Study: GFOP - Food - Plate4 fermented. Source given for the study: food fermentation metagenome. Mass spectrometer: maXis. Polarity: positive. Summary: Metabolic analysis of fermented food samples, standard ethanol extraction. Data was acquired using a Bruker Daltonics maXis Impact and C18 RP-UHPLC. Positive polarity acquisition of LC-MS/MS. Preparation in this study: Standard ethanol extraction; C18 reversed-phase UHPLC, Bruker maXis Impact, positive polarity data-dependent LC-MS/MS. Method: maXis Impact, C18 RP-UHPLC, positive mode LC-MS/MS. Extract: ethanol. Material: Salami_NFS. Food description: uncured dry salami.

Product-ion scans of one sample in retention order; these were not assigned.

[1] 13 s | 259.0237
**minor, below 10%** 166.062; 105.111; 124.088; 198.975; 200.042; 143.011; 185.078
**intermediate, 10-50%** 104.108; 191.076; 86.099; 98.985
**dominant, above 50% of base peak** 125.001; 184.074

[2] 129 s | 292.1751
**minor, below 10%** 137.075
**intermediate, 10-50%** 119.050; 91.056
**dominant, above 50% of base peak** 136.076

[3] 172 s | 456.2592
**intermediate, 10-50%** 192.035; 194.048; 311.180; 195.112; 349.188; 253.149; 148.044; 162.110; 70.069; 209.138; 120.080
**dominant, above 50% of base peak** 301.674; 213.121; 310.176; 254.159; 176.108; 350.204

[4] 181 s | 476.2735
**minor, below 10%** 351.216; 321.689; 274.167; 214.123; 259.165; 333.206; 322.192; 328.149; 448.268; 211.137; 217.134; 126.055
**intermediate, 10-50%** 273.163; 225.137; 213.123; 195.113; 70.068; 310.174; 255.168
**dominant, above 50% of base peak** 176.111; 162.113; 254.160

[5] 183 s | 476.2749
**minor, below 10%** 321.690; 126.056; 310.177; 195.110; 237.134; 351.216; 322.194; 255.161; 448.261; 407.226; 193.148; 210.174; 98.060
**intermediate, 10-50%** 254.160; 273.163; 225.139; 70.067; 213.121
**dominant, above 50% of base peak** 176.111; 162.115

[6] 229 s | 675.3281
**minor, below 10%** 192.120; 204.106; 359.121; 407.243; 237.134; 574.281; 308.171; 506.187; 220.114; 245.129; 642.378; 276.132; 244.093; 430.160; 391.160; 675.319
**intermediate, 10-50%** 191.118; 219.113; 350.168; 121.085
**dominant, above 50% of base peak** 203.103; 120.081

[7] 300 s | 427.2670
**minor, below 10%** 424.284; 151.114; 408.281; 115.071; 139.111; 406.266
**intermediate, 10-50%** 114.065; 293.214
**dominant, above 50% of base peak** 427.267

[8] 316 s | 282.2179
**minor, below 10%** 264.206; 250.150; 140.144; 224.175; 136.114; 180.154; 131.000
**intermediate, 10-50%** 179.155; 114.070; 282.218; 222.197; 251.193
**dominant, above 50% of base peak** 250.191

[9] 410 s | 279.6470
**minor, below 10%** 133.064; 118.923; 167.042; 166.059
**intermediate, 10-50%** 125.000; 104.109; 180.958; 198.969; 131.003; 112.990; 162.947; 86.097; 172.952; 149.011; 228.979; 136.931; 154.942; 210.966; 216.979; 240.099; 139.030
**dominant, above 50% of base peak** 184.074

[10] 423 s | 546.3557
**minor, below 10%** 146.982; 185.076; 339.289; 125.000; 485.267; 258.111; 528.343; 459.248
**intermediate, 10-50%** 546.356; 104.108
**dominant, above 50% of base peak** 184.074

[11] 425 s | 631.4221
**minor, below 10%** 355.205; 188.093; 319.225; 337.193; 318.180; 544.336; 341.205; 371.211; 220.038
**intermediate, 10-50%** 336.192; 317.178; 354.202
**dominant, above 50% of base peak** 335.189; 353.201

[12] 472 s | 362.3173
**minor, below 10%** 292.300; 126.067; 140.083; 152.083; 293.299; 334.326
**intermediate, 10-50%** 139.075
**dominant, above 50% of base peak** 362.316

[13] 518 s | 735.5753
**minor, below 10%** 185.076; 735.578
**intermediate, 10-50%** 380.285
**dominant, above 50% of base peak** 379.282; 184.073

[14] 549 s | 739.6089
**minor, below 10%** 164.008; 601.513; 381.288; 597.478; 337.275; 304.266
**intermediate, 10-50%** 599.505; 185.078; 603.534; 736.577; 186.077; 600.507; 306.277
**dominant, above 50% of base peak** 184.074

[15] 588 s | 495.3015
**minor, below 10%** 495.224; 495.530
**intermediate, 10-50%** 494.566; 495.569
**dominant, above 50% of base peak** 495.299

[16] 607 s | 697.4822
**minor, below 10%** 137.134; 338.286; 155.011; 175.150; 601.510; 599.389; 109.102; 133.099; 311.295
**intermediate, 10-50%** 263.236; 597.489; 337.272; 81.071
**dominant, above 50% of base peak** 599.504; 600.505

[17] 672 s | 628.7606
**intermediate, 10-50%** 389.246
**dominant, above 50% of base peak** 628.759

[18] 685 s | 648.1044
**intermediate, 10-50%** 645.546; 646.550
**dominant, above 50% of base peak** 648.103

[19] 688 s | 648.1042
**minor, below 10%** 646.549; 475.291; 313.205; 409.264
**intermediate, 10-50%** 645.551
**dominant, above 50% of base peak** 648.105

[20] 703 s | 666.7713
**intermediate, 10-50%** 475.287; 652.108
**dominant, above 50% of base peak** 666.772

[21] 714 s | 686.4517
**minor, below 10%** 135.002; 671.105; 670.792; 417.250
**dominant, above 50% of base peak** 686.453
